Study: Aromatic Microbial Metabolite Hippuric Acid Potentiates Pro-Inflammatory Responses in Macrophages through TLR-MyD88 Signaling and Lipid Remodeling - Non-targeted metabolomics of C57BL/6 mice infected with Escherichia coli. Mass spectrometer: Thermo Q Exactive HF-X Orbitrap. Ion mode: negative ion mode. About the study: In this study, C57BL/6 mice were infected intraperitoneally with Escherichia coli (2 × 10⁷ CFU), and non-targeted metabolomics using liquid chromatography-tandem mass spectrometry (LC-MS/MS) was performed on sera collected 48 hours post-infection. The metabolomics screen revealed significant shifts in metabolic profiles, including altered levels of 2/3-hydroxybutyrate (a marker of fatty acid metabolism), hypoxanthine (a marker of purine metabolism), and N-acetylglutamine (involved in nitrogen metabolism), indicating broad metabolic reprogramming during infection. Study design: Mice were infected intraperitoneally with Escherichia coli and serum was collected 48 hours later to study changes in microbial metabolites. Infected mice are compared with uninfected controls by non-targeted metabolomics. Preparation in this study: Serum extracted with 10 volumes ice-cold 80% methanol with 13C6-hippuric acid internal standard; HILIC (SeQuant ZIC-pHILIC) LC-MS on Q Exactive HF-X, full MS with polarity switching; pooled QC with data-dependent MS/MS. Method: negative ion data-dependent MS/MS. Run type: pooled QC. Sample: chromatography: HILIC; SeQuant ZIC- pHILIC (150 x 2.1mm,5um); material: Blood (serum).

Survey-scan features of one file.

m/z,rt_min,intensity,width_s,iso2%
401.3699,16.19,2.7e6,14,-
426.8498,16.19,2.5e6,17,-
356.9044,16.19,2.5e6,17,-
446.8463,16.19,1.9e6,18,-
526.8292,16.19,1.7e6,15,-
930.6923,16.19,1.7e6,14,-
536.8142,16.19,1.6e6,20,-
190.9436,16.19,1.2e6,18,-
754.0843,16.19,1.1e6,7,-
78.9590,16.19,9.6e5,11,-
150.9624,16.19,7.5e5,18,-
666.2817,16.19,6.7e5,14,-
580.3133,16.19,6.6e5,14,-
789.4059,16.19,5.9e5,12,-
877.7090,16.19,5.7e5,16,-
696.7718,16.19,5.3e5,14,-
532.8146,16.19,4.7e5,15,-
873.3800,16.19,4.5e5,8,-
162.3563,16.19,4.3e5,14,-
739.2605,16.19,4.3e5,11,-
838.0581,16.19,3.8e5,13,-
700.7622,16.19,3.8e5,19,-
559.8152,16.21,4.8e6,13,-
453.8506,16.21,3.0e6,14,-
685.7764,16.21,2.9e6,12,-
430.8495,16.21,2.5e6,21,-
479.8322,16.21,2.0e6,17,-
246.9425,16.21,1.5e6,18,-
683.4412,16.21,9.1e5,11,-
83.7250,16.21,8.6e5,17,-
73.7268,16.21,7.5e5,17,-
270.9288,16.21,7.3e5,16,-
499.8285,16.21,7.2e5,12,-
83.7258,16.21,7.0e5,16,-
552.8112,16.21,7.0e5,13,-
732.0935,16.21,6.4e5,11,-
362.8915,16.21,5.6e5,13,-
336.8951,16.21,4.7e5,11,-
462.8690,16.21,4.7e5,11,-
191.9504,16.21,4.6e5,18,-
86.9727,16.21,4.1e5,14,-
91.0221,16.22,4.7e6,7,-
521.8235,16.22,1.0e6,16,-
791.7414,16.22,9.2e5,12,-
204.9707,16.22,8.3e5,15,-
638.7797,16.22,7.6e5,22,-
560.3169,16.22,7.0e5,13,-
294.8937,16.22,6.8e5,17,-
633.2957,16.22,6.2e5,12,-
802.7399,16.22,4.4e5,7,-
122.9642,16.22,4.1e5,13,-
162.9426,16.22,4.1e5,13,-
166.9532,16.22,3.9e5,17,-
227.9272,16.22,3.8e5,12,-
648.1193,16.22,3.8e5,13,-
340.8817,16.23,2.0e6,18,-
124.0015,16.23,1.6e6,24,-
145.9788,16.23,9.6e5,23,-
287.8996,16.23,8.1e5,18,-
84.9907,16.23,5.6e5,25,-
162.9653,16.23,5.2e5,17,-
719.2642,16.23,5.1e5,9,-
294.9130,16.23,5.0e5,14,-
228.9407,16.23,4.0e5,16,-
94.9806,16.25,5.7e6,3,-
80.0118,16.25,5.5e6,3,-
162.9642,16.25,1.2e6,18,-
123.9708,16.25,8.2e5,19,-
613.2993,16.25,6.5e5,16,-
294.9137,16.25,5.3e5,9,-
164.9780,16.25,3.8e5,19,-
156.9460,16.26,2.6e6,4,-
190.9550,16.26,1.3e6,18,-
102.9898,16.26,6.7e5,24,-
124.9717,16.26,5.9e5,21,-
163.5674,16.26,4.5e5,14,-
162.9774,16.26,4.1e5,16,-
166.9617,16.26,3.8e5,11,-
219.1755,16.27,4.1e6,68,-
324.8851,16.27,2.2e6,23,-
320.8857,16.27,1.5e6,18,-
167.9607,16.27,1.1e6,20,-
146.9797,16.27,6.1e5,24,-
168.9616,16.27,5.7e5,21,-
152.0353,16.27,4.9e5,252,-
567.8020,16.27,4.5e5,11,-
375.8692,16.29,1.9e6,9,-
673.7668,16.29,7.2e5,6,-
408.8551,16.30,3.0e6,8,-
355.8730,16.30,2.6e6,8,-
178.9340,16.30,2.6e6,4,-
620.7845,16.30,6.8e5,9,-
302.8907,16.30,5.7e5,8,-
188.9344,16.30,4.8e5,7,-
138.9414,16.32,4.2e6,4,-
86.9747,16.32,1.9e6,6,-
628.7716,16.32,1.0e6,8,-
562.7994,16.32,9.2e5,8,-
500.8247,16.32,7.0e5,7,-
587.7986,16.32,6.2e5,8,-
693.7631,16.32,5.9e5,8,-
461.8376,16.32,5.3e5,8,-
409.3569,16.32,4.0e5,9,-
188.9456,16.32,3.9e5,5,-
350.8703,16.33,6.2e6,10,9
416.8423,16.33,5.6e6,9,7
456.8349,16.33,2.4e6,9,-
522.8068,16.33,1.4e6,8,-
434.8366,16.33,5.5e5,8,-
116.9595,16.35,5.0e6,4,-
640.7809,16.35,5.8e5,9,-
288.8958,16.36,8.6e5,11,-
284.8985,16.36,7.3e5,7,-
401.8508,16.36,4.2e5,10,-
95.9857,16.37,9.6e5,4,-
538.7808,16.37,4.5e5,8,-
139.9755,16.39,2.0e6,5,-
78.9590,16.39,9.3e5,11,-
363.8602,16.39,5.6e5,7,-
222.9239,16.39,4.5e5,11,-
182.9313,16.40,6.0e6,6,7
178.9340,16.40,5.3e6,7,-
156.9461,16.40,5.2e6,8,-
432.8161,16.40,1.5e6,9,-
383.8563,16.40,4.8e5,5,-
146.9659,16.40,4.4e5,14,-
326.8517,16.41,2.3e6,8,16
366.8442,16.41,1.7e6,8,13
156.9519,16.41,1.0e6,13,-
274.8873,16.41,1.0e6,9,-
118.9576,16.41,7.9e5,5,-
140.9396,16.41,5.7e5,13,-
424.8293,16.41,4.3e5,7,-
340.8589,16.41,4.1e5,10,-
200.9420,16.43,1.6e6,13,-
472.8086,16.43,6.1e5,9,-
244.9318,16.43,5.1e5,13,-
304.8697,16.43,4.9e5,8,-
161.9575,16.43,4.4e5,11,-
260.8798,16.44,3.3e6,9,12
72.9697,16.44,3.2e6,7,-
198.9053,16.45,1.4e6,4,-
94.9806,16.47,6.4e6,14,-
156.9461,16.47,6.1e6,4,-
212.9127,16.47,4.0e6,5,-
448.7903,16.47,7.2e5,7,-
382.8183,16.47,6.7e5,9,-
220.8873,16.48,5.9e6,14,14
342.8256,16.48,9.6e5,12,-
234.8946,16.48,9.2e5,14,-
94.9806,16.51,6.4e6,3,-
464.7639,16.51,4.6e5,9,-
290.8612,16.51,4.3e5,23,-
93.0345,16.53,4.7e6,18,-
139.9755,16.53,4.1e6,16,-
138.0196,16.53,3.6e6,12,-
95.9857,16.53,2.7e6,15,-
121.0294,16.53,2.6e6,10,-
276.8537,16.53,1.2e6,12,-
93.0013,16.53,7.2e5,46,-
398.7921,16.53,4.8e5,11,-
72.9697,16.54,3.7e6,16,-
198.9053,16.54,2.2e6,10,-
154.9155,16.54,1.6e6,10,-
214.9108,16.54,4.0e5,18,-
236.8613,16.56,2.8e6,12,20
86.9747,16.56,1.9e6,11,-
171.1391,16.56,1.1e6,14,-
260.9057,16.56,6.5e5,15,-
94.9806,16.57,6.2e6,3,-
212.9127,16.57,5.6e6,16,-
157.1234,16.57,3.5e6,48,-
78.9591,16.57,8.9e5,9,-
89.0244,16.57,8.0e5,14,-
93.0013,16.57,7.2e5,16,-
358.7997,16.57,6.1e5,14,-
216.9159,16.57,4.2e5,12,-
91.0221,16.59,4.8e6,3,-
250.8686,16.59,6.3e5,15,-
292.8278,16.59,4.3e5,10,-
86.9747,16.60,1.9e6,4,-
94.9806,16.61,6.3e6,9,-
93.0346,16.61,4.9e6,7,-
154.9155,16.61,1.6e6,8,-
78.9590,16.64,9.1e5,6,-
94.9806,16.66,6.0e6,5,-
91.0221,16.67,5.1e6,21,-
93.0346,16.67,4.6e6,4,-
116.9286,16.67,3.4e6,10,-
115.0764,16.67,2.9e6,17,-
121.0294,16.67,2.5e6,9,-
143.1077,16.69,3.1e6,25,-
78.9591,16.78,9.5e5,5,-
194.9059,16.78,8.1e5,21,-
94.9902,16.78,4.4e5,5,-
73.0295,16.82,1.5e6,19,-
96.9697,16.82,9.1e5,12,-
432.8409,16.82,4.0e5,13,-
94.9806,16.83,5.9e6,13,-
115.0764,16.83,2.7e6,4,-
